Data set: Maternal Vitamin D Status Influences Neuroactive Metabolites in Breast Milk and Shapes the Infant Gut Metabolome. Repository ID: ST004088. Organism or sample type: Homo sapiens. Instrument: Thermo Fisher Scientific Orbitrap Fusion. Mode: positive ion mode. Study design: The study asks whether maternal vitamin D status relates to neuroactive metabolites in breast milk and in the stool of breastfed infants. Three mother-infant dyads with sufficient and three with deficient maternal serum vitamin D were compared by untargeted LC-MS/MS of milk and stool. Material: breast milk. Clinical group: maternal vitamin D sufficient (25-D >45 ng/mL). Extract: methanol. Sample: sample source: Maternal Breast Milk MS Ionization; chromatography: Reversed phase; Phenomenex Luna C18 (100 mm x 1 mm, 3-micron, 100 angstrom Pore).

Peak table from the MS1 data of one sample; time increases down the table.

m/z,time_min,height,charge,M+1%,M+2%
603.492,29.50,4.8e4,-,-,-
114.091,29.50,4.2e4,-,-,-
487.345,29.50,4.1e4,1,32,-
604.486,29.50,4.1e4,-,-,-
129.055,29.50,4.0e4,-,-,-
522.597,29.50,3.7e4,1,49,14
617.480,29.50,3.5e4,1,28,-
147.065,29.50,3.1e4,-,-,-
437.236,29.50,3.1e4,-,-,-
543.408,29.50,2.9e4,-,-,-
615.465,29.50,2.6e4,1,59,-
559.402,29.50,2.1e4,-,-,-
481.262,29.50,2.0e4,-,-,-
545.423,29.50,1.9e4,-,-,-
409.183,29.50,1.7e4,1,14,-
434.301,29.50,1.7e4,-,-,-
500.412,29.50,1.7e4,1,42,-
641.438,29.50,1.6e4,1,54,-
262.134,29.50,1.4e4,-,-,-
547.439,29.50,1.4e4,1,31,-
331.209,29.50,1.4e4,-,-,-
395.304,29.50,1.4e4,-,-,-
605.426,29.50,1.3e4,1,55,-
444.404,29.50,1.3e4,-,-,-
587.412,29.50,1.3e4,-,-,-
543.386,29.50,2.2e4,-,-,-
146.980,29.55,1.0e5,-,-,-
371.300,29.56,1.9e4,-,-,-
146.980,29.57,1.1e5,-,-,-
550.628,29.61,7.5e4,-,-,-
454.425,29.61,6.0e4,-,-,-
481.388,29.61,6.0e4,1,36,-
114.091,29.61,4.3e4,-,-,-
603.492,29.61,3.9e4,-,-,-
485.384,29.61,3.9e4,1,28,-
147.065,29.61,3.2e4,-,-,-
307.691,29.61,1.9e4,-,-,-
439.321,29.61,1.7e4,-,-,-
434.301,29.61,1.6e4,-,-,-
577.395,29.61,1.6e4,-,-,-
455.334,29.61,1.6e4,-,-,-
522.597,29.62,3.7e4,-,-,-
615.465,29.62,3.3e4,-,-,-
371.327,29.62,3.0e4,-,-,-
499.360,29.62,1.8e4,1,34,-
605.426,29.62,1.4e4,-,-,-
328.205,29.62,1.4e4,-,-,-
111.020,29.65,6.2e4,-,-,-
371.329,29.66,3.1e4,-,-,-
500.412,29.67,1.8e4,-,-,-
371.299,29.67,2.0e4,-,-,-
146.980,29.70,1.0e5,-,-,-
371.329,29.74,3.4e4,-,-,-
371.326,29.74,3.0e4,-,-,-
463.378,29.74,3.0e4,-,-,-
482.392,29.74,1.9e4,1,16,-
146.980,29.76,1.1e5,-,-,-
455.429,29.76,1.5e4,-,-,-
146.980,29.82,1.0e5,-,-,-
371.301,29.82,2.2e4,-,-,-
321.131,29.85,1.5e4,-,-,-
550.628,29.88,8.2e4,1,39,8
487.345,29.88,5.5e4,1,32,-
481.388,29.88,5.4e4,-,-,-
522.597,29.88,4.6e4,1,45,7
129.055,29.88,4.0e4,-,-,-
503.370,29.88,3.9e4,-,-,-
147.065,29.88,3.0e4,-,-,-
647.508,29.88,2.7e4,-,-,-
380.209,29.88,2.6e4,1,27,-
545.423,29.88,2.2e4,1,44,-
527.467,29.88,2.0e4,-,-,-
447.368,29.88,1.9e4,-,-,-
641.478,29.88,1.5e4,1,46,-
429.369,29.88,1.4e4,-,-,-
561.418,29.88,1.3e4,1,39,-
416.373,29.88,5.7e4,-,-,-
615.465,29.88,3.3e4,1,37,-
543.408,29.88,3.1e4,-,-,-
617.480,29.88,3.1e4,-,-,-
533.387,29.88,2.3e4,-,-,-
339.345,29.88,2.0e4,-,-,-
434.301,29.88,1.9e4,-,-,-
470.420,29.88,1.8e4,-,-,-
547.439,29.88,1.6e4,-,-,-
174.076,29.88,1.5e4,-,-,-
453.209,29.88,1.5e4,-,-,-
605.426,29.88,1.4e4,1,53,-
147.931,29.89,7.1e4,-,-,-
459.386,29.93,1.6e4,-,-,-
308.188,29.93,1.6e4,-,-,-
146.980,29.95,1.1e5,-,-,-
485.384,29.97,4.1e4,1,28,-
478.399,29.97,3.3e4,-,-,-
121.966,29.97,3.1e4,-,-,-
372.384,29.97,1.4e4,-,-,-
525.288,29.97,1.4e4,-,-,-
543.386,29.97,1.3e4,-,-,-
371.299,29.99,1.9e4,-,-,-
190.957,30.01,9.5e4,-,-,-
444.405,30.04,1.6e4,-,-,-
146.980,30.04,1.0e5,-,-,-
477.405,30.04,7.2e4,1,6,-
111.020,30.04,5.9e4,-,-,-
427.361,30.04,4.2e4,-,-,-
371.329,30.04,4.1e4,-,-,-
485.384,30.04,3.8e4,-,-,-
473.384,30.04,3.1e4,1,26,-
533.387,30.04,2.6e4,-,-,-
559.402,30.04,2.1e4,-,-,-
616.467,30.04,1.6e4,-,-,-
470.420,30.04,1.4e4,1,29,-
129.055,30.07,3.9e4,-,-,-
551.632,30.07,3.1e4,-,-,-
637.361,30.07,2.7e4,1,49,-
527.467,30.07,2.2e4,-,-,-
500.412,30.07,1.8e4,-,-,-
459.386,30.07,1.7e4,-,-,-
547.439,30.10,1.4e4,-,-,-
147.931,30.12,7.1e4,-,-,-
149.931,30.14,6.7e4,-,-,-
371.301,30.14,1.6e4,-,-,-
481.388,30.18,1.8e4,-,-,-
147.931,30.19,7.0e4,1,3,-
147.931,30.22,7.6e4,-,-,-
149.931,30.22,7.4e4,-,-,-
417.377,30.24,1.5e4,-,-,-
380.209,30.25,1.8e4,-,-,-
470.420,30.25,1.5e4,1,30,-
188.958,30.26,1.1e5,-,-,-
146.980,30.26,1.1e5,-,-,-
190.957,30.26,1.0e5,-,-,-
147.931,30.26,8.2e4,-,-,-
195.123,30.26,4.4e4,-,-,-
371.329,30.26,3.9e4,-,-,-
129.055,30.26,3.8e4,-,-,-
147.065,30.26,3.1e4,-,-,-
371.326,30.26,2.7e4,-,-,-
284.295,30.27,3.1e4,1,22,-
283.263,30.27,2.0e4,1,23,-
371.299,30.30,2.1e4,1,12,-
146.980,30.31,1.1e5,-,-,-
129.055,30.32,3.7e4,1,7,-
149.931,30.33,6.5e4,-,-,-
146.980,30.37,1.0e5,-,-,-
147.931,30.37,6.4e4,-,-,-
434.301,30.37,2.4e4,-,-,-
129.055,30.40,2.8e4,-,-,-
146.980,30.42,1.0e5,-,-,-
341.305,30.43,1.8e4,-,-,-
116.071,30.44,1.3e4,-,-,-
146.980,30.45,1.1e5,-,-,-
111.020,30.45,6.5e4,-,-,-
147.931,30.46,5.6e4,-,-,-
434.301,30.46,3.2e4,-,-,-
147.065,30.46,3.1e4,-,-,-
371.299,30.47,2.0e4,-,-,-
371.329,30.48,4.4e4,-,-,-
479.340,30.48,1.6e4,-,-,-
603.492,30.51,4.5e4,-,-,-
527.467,30.51,1.9e4,-,-,-
471.366,30.51,1.9e4,-,-,-
409.183,30.51,1.8e4,-,-,-
638.363,30.51,1.4e4,-,-,-
494.566,30.51,1.3e4,-,-,-
485.384,30.52,4.2e4,1,27,-
371.326,30.52,3.4e4,-,-,-
500.412,30.52,2.3e4,1,35,-
547.439,30.52,1.8e4,1,30,-
500.421,30.52,1.5e4,-,-,-
372.384,30.52,1.5e4,-,-,-
146.980,30.59,1.1e5,-,-,-
114.091,30.61,4.4e4,1,7,-
195.088,30.61,3.1e4,-,-,-
132.102,30.61,2.3e4,-,-,-
129.055,30.61,3.0e4,1,7,-
310.310,30.67,7.5e4,1,22,-
393.209,30.67,5.1e4,-,-,-
615.465,30.67,3.0e4,-,-,-
339.345,30.67,2.1e4,-,-,-
308.689,30.67,1.4e4,-,-,-
551.632,30.68,3.6e4,1,22,-
437.236,30.68,3.2e4,-,-,-
123.964,30.68,1.6e4,-,-,-
174.076,30.68,1.4e4,-,-,-
111.020,30.69,8.9e4,-,-,-
371.329,30.69,3.2e4,-,-,-
583.444,30.72,1.4e4,-,-,-
544.410,30.72,1.3e4,-,-,-
618.483,30.77,1.4e4,-,-,-
576.483,30.78,4.6e4,1,41,-
559.456,30.78,3.1e4,1,39,-
637.361,30.78,2.7e4,-,-,-
533.387,30.78,2.2e4,-,-,-
447.368,30.78,1.7e4,-,-,-
597.412,30.78,1.5e4,-,-,-
395.304,30.78,1.4e4,-,-,-
114.091,30.81,4.5e4,-,-,-
100.510,30.89,1.5e4,-,-,-
146.980,30.93,1.0e5,-,-,-
